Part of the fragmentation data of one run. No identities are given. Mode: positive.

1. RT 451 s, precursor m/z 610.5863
59.063, 14; 239.236, 12; 245.225, 16; 250.253, 68; 262.253, 740; 263.236, 48; 280.263, 105; 311.259, 32
312.326, 22; 313.273, 559; 331.284, 11; 337.274, 505; 339.289, 39; 355.068, 35; 356.068, 18; 544.549, 29
556.543, 124; 574.557, 1000; 575.504, 680; 592.567, 181; 593.512, 68

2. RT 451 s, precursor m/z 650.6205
59.063, 250; 239.235, 7; 245.228, 11; 262.253, 46; 263.236, 21; 280.261, 10; 311.257, 17; 313.273, 292
336.201, 6; 337.273, 263; 339.292, 20; 355.070, 16; 356.065, 9; 544.546, 8; 556.546, 26; 561.531, 6
574.554, 240; 575.504, 426; 592.567, 36; 593.508, 27; 610.182, 23; 610.541, 258; 611.187, 23; 650.619, 1000

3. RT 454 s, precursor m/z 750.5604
88.113, 105; 580.544, 6; 663.460, 5; 721.512, 363; 748.170, 10; 750.561, 1000

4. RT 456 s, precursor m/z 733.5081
71.062, 22; 383.143, 11; 439.203, 55; 495.267, 208; 551.328, 139; 592.577, 35; 607.390, 118; 663.456, 109
685.438, 1000; 733.510, 77

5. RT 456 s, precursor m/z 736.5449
74.097, 45; 184.073, 50; 185.077, 15; 340.298, 18; 341.289, 26; 383.145, 19; 393.300, 12; 394.305, 11
439.204, 36; 495.266, 166; 551.331, 140; 592.572, 93; 607.398, 87; 663.457, 125; 685.438, 1000; 733.520, 159
733.582, 221; 736.550, 630

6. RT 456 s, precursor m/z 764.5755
101.108, 7; 102.128, 119; 184.073, 53; 185.076, 15; 186.077, 8; 340.296, 7; 341.296, 7; 439.210, 14
495.265, 50; 551.329, 43; 579.530, 52; 592.572, 20; 607.394, 47; 623.505, 22; 663.453, 117; 685.435, 302
733.515, 46; 733.585, 70; 736.555, 314; 764.577, 1000

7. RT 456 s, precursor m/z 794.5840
124.999, 12; 132.138, 73; 184.073, 685; 653.544, 28; 769.662, 36; 787.671, 1000

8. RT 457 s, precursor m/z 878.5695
184.074, 171; 641.595, 21; 655.562, 44; 760.589, 20; 781.556, 12; 782.609, 22; 791.642, 57; 813.687, 213
818.532, 200; 818.651, 324; 840.642, 275; 866.668, 1000; 878.575, 77

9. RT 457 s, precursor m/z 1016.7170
184.073, 160; 371.233, 8; 641.588, 17; 655.568, 40; 754.543, 8; 760.616, 9; 781.588, 8; 782.596, 11
791.638, 103; 808.595, 8; 813.689, 156; 818.544, 228; 818.655, 191; 833.509, 7; 840.565, 25; 840.647, 164
866.468, 8; 866.582, 8; 866.665, 730; 878.571, 95; 878.675, 49; 878.760, 8; 1016.716, 1000

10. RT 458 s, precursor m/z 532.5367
89.058, 27; 133.084, 117; 143.013, 135; 151.095, 1000; 319.280, 101; 333.294, 82; 515.401, 38

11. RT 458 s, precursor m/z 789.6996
184.072, 399; 185.076, 95; 186.075, 25; 358.312, 12; 389.306, 12; 390.311, 22; 391.311, 16; 641.589, 1000
730.575, 22; 782.606, 728

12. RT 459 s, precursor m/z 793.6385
184.073, 384; 185.075, 15; 186.075, 11; 652.536, 81; 735.573, 16; 790.635, 1000; 793.643, 266

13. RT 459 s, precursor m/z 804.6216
164.007, 20; 184.072, 88; 185.076, 21; 335.329, 24; 385.273, 720; 413.267, 22; 414.272, 20; 420.323, 389
508.281, 41; 641.595, 29; 652.537, 201; 663.569, 247; 735.575, 38; 761.541, 175; 786.576, 26; 790.633, 1000
793.540, 70; 793.644, 631

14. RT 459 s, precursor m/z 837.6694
184.073, 35; 629.548, 22; 652.527, 28; 652.600, 162; 654.602, 11; 750.580, 17; 753.541, 42; 776.596, 257
778.595, 31; 809.654, 51; 812.617, 282; 835.576, 28; 835.666, 1000; 837.674, 248

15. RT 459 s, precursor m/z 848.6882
184.072, 133; 629.548, 13; 651.535, 159; 652.560, 205; 654.612, 32; 753.558, 16; 776.591, 171; 778.605, 72
790.634, 1000; 792.545, 105; 809.659, 35; 812.613, 186; 835.588, 36; 835.664, 664; 836.663, 16; 837.554, 114
837.674, 427; 838.635, 19; 839.638, 10

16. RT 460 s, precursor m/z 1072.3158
184.073, 117; 299.061, 24; 355.070, 111; 359.029, 16; 371.101, 125; 429.087, 70; 445.119, 88; 503.107, 38
519.131, 16; 651.535, 163; 652.541, 36; 652.589, 15; 753.554, 13; 776.599, 80; 778.603, 30; 790.633, 1000
792.556, 97; 809.647, 15; 812.616, 98; 835.593, 22; 835.661, 328; 837.564, 50; 837.675, 183; 848.543, 31
848.596, 55; 848.672, 328; 1037.276, 69; 1072.310, 875

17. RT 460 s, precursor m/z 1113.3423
59.062, 30; 299.062, 42; 355.070, 169; 359.031, 46; 371.102, 160; 429.088, 106; 445.121, 128; 503.105, 49
651.538, 75; 652.545, 23; 776.593, 36; 790.631, 664; 792.541, 31; 792.578, 23; 812.624, 36; 835.601, 32
835.662, 172; 837.560, 32; 837.662, 118; 838.654, 17; 848.584, 25; 848.678, 200; 1037.270, 108; 1072.311, 1000
1072.633, 22; 1072.797, 20; 1073.318, 18; 1113.333, 405

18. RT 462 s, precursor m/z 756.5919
146.981, 8; 282.278, 11; 307.299, 7; 309.327, 6; 310.313, 13; 327.335, 6; 339.289, 6; 364.260, 5
365.305, 182; 367.322, 39; 390.277, 19; 392.291, 94; 393.338, 10; 488.314, 12; 551.503, 16; 565.569, 96
573.489, 27; 615.568, 137; 697.481, 53; 738.591, 9; 754.169, 6; 756.582, 1000

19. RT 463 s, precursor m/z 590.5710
133.081, 35; 133.093, 45; 151.094, 35; 181.125, 39; 195.120, 200; 250.250, 60; 252.277, 34; 264.269, 453
282.273, 57; 282.296, 24; 291.229, 25; 292.298, 61; 292.311, 25; 301.145, 867; 302.145, 764; 447.361, 30
447.907, 57; 449.296, 23; 449.339, 1000; 449.368, 182; 449.424, 38; 449.433, 23; 544.554, 197; 562.566, 734
573.409, 26; 580.281, 141; 580.320, 86; 580.549, 698

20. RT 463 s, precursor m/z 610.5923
59.062, 328; 195.124, 194; 250.254, 49; 264.267, 341; 282.277, 71; 292.297, 49; 301.140, 479; 302.149, 509
313.274, 56; 322.272, 73; 337.266, 45; 449.296, 51; 449.340, 681; 534.531, 56; 544.553, 85; 562.556, 505
563.581, 65; 573.433, 58; 575.501, 29; 580.296, 128; 580.532, 366; 580.560, 132; 580.612, 29; 590.328, 29
590.377, 88; 590.436, 256; 590.550, 1000; 610.588, 498

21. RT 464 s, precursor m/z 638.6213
59.064, 26; 239.237, 25; 271.240, 66; 289.255, 181; 301.143, 30; 310.316, 19; 313.275, 779; 314.275, 52
315.281, 42; 339.292, 21; 345.281, 35; 363.290, 705; 364.290, 42; 365.297, 28; 449.339, 58; 562.558, 62
580.536, 34; 590.428, 27; 590.559, 74; 601.518, 892; 603.528, 88; 610.595, 60; 619.529, 461; 621.315, 35
621.528, 42; 621.559, 35; 636.556, 1000; 636.633, 30

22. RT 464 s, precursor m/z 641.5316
59.063, 63; 271.242, 49; 289.252, 124; 313.274, 576; 314.279, 101; 315.283, 67; 363.288, 675; 364.295, 78
365.293, 63; 449.344, 60; 509.185, 50; 562.565, 56; 565.253, 53; 590.565, 55; 601.520, 850; 603.528, 228
610.586, 105; 619.535, 517; 621.300, 54; 621.327, 46; 621.542, 117; 636.558, 1000; 636.629, 41; 638.497, 51
638.593, 535

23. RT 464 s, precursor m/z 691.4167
157.099, 13; 173.133, 18; 185.133, 15; 187.149, 21; 201.163, 66; 215.150, 15; 225.163, 12; 267.212, 92
267.266, 14; 285.221, 127; 285.278, 12; 301.142, 228; 313.274, 47; 341.307, 897; 359.259, 196; 363.293, 18
413.267, 640; 601.514, 31; 610.585, 21; 619.524, 12; 625.522, 230; 636.561, 63; 638.618, 22; 641.515, 847
643.527, 433; 660.471, 12; 660.558, 1000; 691.422, 207

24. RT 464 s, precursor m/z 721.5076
59.063, 85; 267.214, 8; 285.219, 13; 301.141, 80; 313.268, 5; 341.305, 154; 359.261, 22; 413.266, 254
579.540, 9; 580.545, 67; 601.536, 5; 625.523, 50; 636.556, 8; 636.572, 5; 641.512, 184; 643.535, 63
660.555, 225; 691.422, 46; 691.526, 307; 691.606, 12; 691.647, 11; 721.509, 1000

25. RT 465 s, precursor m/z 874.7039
146.981, 11; 184.074, 44; 633.583, 28; 653.553, 38; 655.565, 79; 779.559, 115; 816.651, 754; 838.553, 22
838.636, 1000; 874.699, 118

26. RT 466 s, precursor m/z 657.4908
252.269, 17; 264.268, 244; 282.279, 77; 313.269, 11; 317.114, 16; 478.392, 90; 533.359, 16; 534.526, 191
535.537, 10; 535.574, 10; 552.284, 18; 552.536, 250; 552.644, 29; 591.362, 12; 591.387, 10; 591.496, 1000
610.386, 11

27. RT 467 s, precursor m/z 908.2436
184.073, 190; 223.063, 11; 297.081, 14; 299.063, 32; 355.070, 87; 359.028, 27; 371.101, 124; 429.089, 48
445.119, 93; 519.143, 16; 607.566, 37; 628.534, 10; 723.540, 16; 748.599, 48; 795.678, 18; 813.612, 29
813.687, 1000; 908.242, 502

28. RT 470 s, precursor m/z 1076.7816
184.073, 51; 857.648, 105; 981.643, 121; 1015.477, 14; 1018.729, 1000; 1040.716, 401; 1076.784, 450

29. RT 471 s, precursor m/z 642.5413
239.236, 14; 240.268, 14; 313.275, 135; 385.273, 266; 393.291, 11; 551.347, 13; 551.503, 1000; 551.636, 57
625.522, 24

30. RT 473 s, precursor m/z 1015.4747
252.268, 20; 264.270, 201; 282.277, 24; 309.282, 65; 392.327, 19; 439.200, 19; 495.269, 53; 551.325, 42
551.514, 34; 574.597, 19; 579.535, 28; 586.593, 114; 601.516, 54; 604.605, 422; 607.395, 52; 622.615, 55
628.543, 17; 642.594, 20; 643.605, 111; 646.555, 31; 663.459, 180; 663.579, 37; 725.509, 89; 766.656, 974
784.477, 20; 784.586, 1000; 784.660, 598; 956.626, 25

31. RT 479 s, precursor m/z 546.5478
89.055, 12; 89.073, 12; 130.087, 29; 133.083, 67; 149.023, 173; 151.097, 1000; 151.122, 32; 153.088, 71
195.123, 54; 201.074, 18; 251.043, 46; 269.210, 42; 291.207, 33; 291.227, 44; 333.305, 94; 335.218, 164
347.322, 72; 352.236, 344; 352.262, 102; 352.358, 681; 352.389, 18; 380.204, 13; 380.241, 169; 380.273, 290
380.295, 98; 529.384, 28; 529.513, 44; 546.540, 766

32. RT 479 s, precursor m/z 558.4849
133.085, 88; 147.112, 57; 149.018, 46; 149.136, 73; 151.097, 899; 159.104, 51; 195.120, 53; 205.083, 47
251.044, 90; 264.268, 53; 279.099, 54; 285.257, 69; 333.296, 50; 347.312, 101; 352.215, 112; 352.251, 312
352.356, 692; 363.307, 62; 369.353, 1000; 380.246, 74; 380.281, 311; 380.402, 42; 529.398, 87; 541.380, 101
546.373, 76; 546.404, 192; 546.459, 63; 546.541, 842

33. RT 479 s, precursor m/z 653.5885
59.062, 56; 252.268, 49; 264.268, 598; 280.311, 15; 282.281, 86; 292.299, 120; 337.273, 51; 352.239, 16
352.356, 37; 369.354, 89; 380.275, 15; 541.406, 27; 546.394, 14; 546.553, 94; 558.422, 25; 558.487, 19
558.561, 120; 576.574, 1000; 577.560, 14; 594.359, 11; 594.479, 13; 594.586, 234

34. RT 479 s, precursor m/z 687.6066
149.023, 26; 203.179, 23; 269.229, 64; 280.165, 23; 287.238, 49; 294.232, 28; 311.240, 38; 312.241, 42
341.306, 1000; 342.308, 327; 361.276, 115; 385.276, 48; 386.279, 62; 391.285, 42; 392.287, 56; 495.268, 21
496.268, 45; 552.336, 54; 608.397, 99; 627.535, 164; 645.546, 129; 652.540, 127; 662.574, 148; 664.455, 345
670.552, 153; 681.484, 53; 681.594, 22; 681.680, 43

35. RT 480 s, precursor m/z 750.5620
88.112, 84; 294.227, 8; 312.243, 9; 341.307, 134; 342.310, 74; 361.276, 17; 385.277, 13; 386.280, 15
392.283, 14; 552.333, 9; 608.398, 11; 609.516, 8; 627.531, 25; 645.548, 26; 652.539, 43; 662.577, 24
664.462, 57; 667.528, 26; 668.526, 276; 670.550, 52; 681.690, 9; 687.200, 8; 687.579, 233; 727.478, 13
727.519, 32; 727.573, 14; 727.616, 49; 750.558, 1000

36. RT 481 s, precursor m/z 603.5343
189.021, 14; 250.250, 14; 251.262, 19; 262.254, 139; 263.254, 137; 269.221, 16; 279.093, 16; 280.257, 23
287.238, 21; 301.142, 193; 361.277, 15; 366.264, 108; 413.267, 1000; 413.322, 20; 478.307, 13; 478.389, 333
573.565, 17; 585.576, 52; 603.535, 257

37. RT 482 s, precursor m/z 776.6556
184.073, 214; 239.094, 25; 285.011, 22; 299.063, 27; 355.070, 89; 357.038, 11; 359.028, 230; 385.274, 103
392.289, 56; 419.002, 38; 429.089, 219; 447.102, 12; 489.048, 17; 579.536, 57; 580.540, 96; 635.529, 19
635.558, 13; 651.157, 11; 667.528, 98; 683.505, 80; 684.205, 1000; 684.510, 76; 716.469, 12; 720.549, 33
721.508, 625; 721.703, 16; 776.654, 849

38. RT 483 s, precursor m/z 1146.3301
184.072, 22; 299.057, 20; 355.071, 93; 359.028, 36; 361.275, 151; 371.099, 107; 385.277, 22; 389.307, 173
392.294, 133; 417.338, 106; 420.324, 86; 429.088, 101; 445.117, 70; 503.106, 28; 611.541, 49; 667.537, 17
667.605, 91; 684.208, 196; 684.504, 18; 721.505, 81; 721.540, 21; 752.563, 295; 776.563, 124; 776.649, 324
808.499, 21; 808.623, 1000; 1111.297, 81; 1146.330, 830

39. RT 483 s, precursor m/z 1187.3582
59.063, 25; 299.061, 35; 355.073, 129; 359.029, 41; 361.275, 54; 371.102, 136; 389.303, 60; 392.292, 54
417.346, 52; 420.332, 22; 429.092, 114; 445.124, 108; 503.113, 41; 519.141, 20; 611.548, 22; 667.601, 50
684.201, 69; 684.229, 19; 721.510, 51; 752.565, 143; 776.570, 42; 776.655, 171; 808.619, 657; 1111.297, 84
1146.327, 1000; 1146.724, 16; 1147.313, 20; 1187.356, 512

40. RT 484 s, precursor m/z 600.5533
133.088, 15; 149.022, 1000; 149.048, 25; 183.176, 11; 191.070, 18; 217.149, 18; 295.223, 14; 299.259, 35
309.260, 14; 313.260, 11; 313.275, 54; 327.251, 22; 327.290, 96; 341.293, 36; 371.140, 12; 371.163, 20
371.200, 119; 371.308, 19; 371.324, 18; 371.341, 24; 383.318, 34; 415.260, 29; 565.486, 24; 565.518, 126
565.541, 64; 583.407, 20; 600.557, 60

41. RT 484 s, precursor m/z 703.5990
59.062, 290; 184.072, 15; 337.277, 20; 341.307, 28; 603.538, 151; 638.580, 85; 643.544, 1000; 651.404, 11
651.549, 256; 651.617, 31; 660.475, 13; 660.519, 39; 660.572, 34; 660.615, 10; 703.599, 518

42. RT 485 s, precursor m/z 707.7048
59.061, 16; 88.111, 105; 184.072, 38; 313.270, 20; 337.271, 19; 339.289, 34; 341.312, 42; 602.590, 28
603.530, 66; 603.548, 84; 603.589, 23; 621.287, 12; 638.580, 68; 643.455, 12; 643.527, 635; 643.576, 512
651.428, 12; 651.549, 326; 651.611, 28; 660.499, 25; 660.538, 63; 660.588, 16; 667.228, 14; 667.252, 14
703.396, 15; 703.593, 1000; 703.704, 22; 707.703, 241

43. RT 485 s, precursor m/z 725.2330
59.062, 86; 184.073, 23; 337.268, 23; 361.280, 25; 602.588, 36; 602.610, 33; 603.536, 179; 627.535, 29
638.572, 35; 638.597, 52; 643.555, 1000; 643.636, 27; 651.545, 363; 651.628, 24; 660.491, 39; 660.541, 29
660.598, 41; 667.542, 38; 703.443, 41; 703.604, 819; 707.421, 22; 707.460, 23; 707.506, 48; 707.547, 27
707.572, 60; 707.700, 314; 708.260, 22; 725.238, 171

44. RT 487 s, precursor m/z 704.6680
59.062, 90; 262.251, 13; 313.274, 21; 392.300, 10; 580.541, 19; 602.588, 37; 610.588, 10; 628.607, 116
642.578, 91; 646.597, 24; 668.562, 1000; 678.480, 32; 678.552, 16; 678.651, 183; 704.667, 561

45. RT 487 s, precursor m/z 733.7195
88.112, 32; 184.073, 35; 262.251, 15; 313.275, 51; 314.276, 16; 341.307, 18; 342.306, 18; 392.289, 18
563.532, 15; 580.540, 10; 592.563, 20; 602.590, 28; 628.598, 114; 642.558, 16; 642.586, 62; 646.556, 16
646.587, 22; 646.612, 22; 646.638, 14; 668.535, 479; 668.590, 449; 678.475, 20; 678.505, 22; 678.652, 144
704.455, 10; 704.585, 166; 704.665, 1000; 733.714, 134

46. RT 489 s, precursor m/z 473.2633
59.062, 353; 88.110, 10; 102.126, 9; 122.099, 6; 194.082, 7; 195.099, 23; 301.141, 23; 396.923, 24
410.369, 5; 410.663, 5; 411.005, 8; 412.896, 16; 413.255, 37; 413.279, 11; 414.291, 11; 427.283, 27
438.932, 5; 444.088, 8; 456.338, 14; 456.374, 20; 456.407, 6; 473.264, 1000

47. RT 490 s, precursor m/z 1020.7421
184.073, 133; 1017.490, 36; 1020.746, 1000

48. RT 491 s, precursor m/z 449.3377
59.063, 818; 301.140, 59; 380.285, 29; 380.328, 14; 413.269, 1000; 449.342, 229

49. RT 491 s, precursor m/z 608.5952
59.061, 14; 88.121, 15; 171.007, 23; 189.010, 19; 250.249, 21; 264.268, 62; 282.276, 15; 282.297, 23
301.146, 53; 309.328, 82; 310.312, 110; 320.329, 16; 327.344, 56; 380.276, 25; 396.270, 16; 413.267, 1000
449.341, 438; 560.572, 21; 572.577, 19; 573.563, 24; 590.592, 318; 590.641, 24; 591.572, 14; 593.360, 46
593.412, 72; 593.496, 58; 593.599, 378; 608.592, 146

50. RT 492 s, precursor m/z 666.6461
59.062, 81; 264.270, 140; 265.260, 39; 282.286, 49; 300.293, 93; 310.317, 34; 318.302, 58; 341.300, 71
342.307, 123; 343.311, 65; 363.291, 50; 364.296, 83; 365.301, 48; 413.269, 262; 449.341, 157; 551.513, 77
572.581, 45; 590.587, 265; 593.605, 184; 608.607, 77; 622.615, 440; 631.561, 171; 640.625, 1000; 648.616, 78
648.638, 45; 649.549, 39; 649.578, 110; 666.637, 895

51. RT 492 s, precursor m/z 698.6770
59.061, 49; 264.267, 137; 282.277, 124; 300.286, 61; 341.307, 101; 342.311, 195; 343.311, 84; 363.295, 100
364.296, 142; 365.296, 126; 413.267, 292; 449.330, 49; 449.348, 84; 551.510, 154; 590.565, 51; 590.593, 219
593.604, 251; 604.616, 50; 622.603, 240; 622.628, 153; 631.560, 224; 640.556, 68; 640.629, 793; 648.625, 379
649.573, 138; 666.587, 301; 666.638, 1000; 698.683, 147

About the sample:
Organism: Mus musculus
Time: 1 year old
Sex: female
Material: retinal tissue
Method: QTOF positive mode
Data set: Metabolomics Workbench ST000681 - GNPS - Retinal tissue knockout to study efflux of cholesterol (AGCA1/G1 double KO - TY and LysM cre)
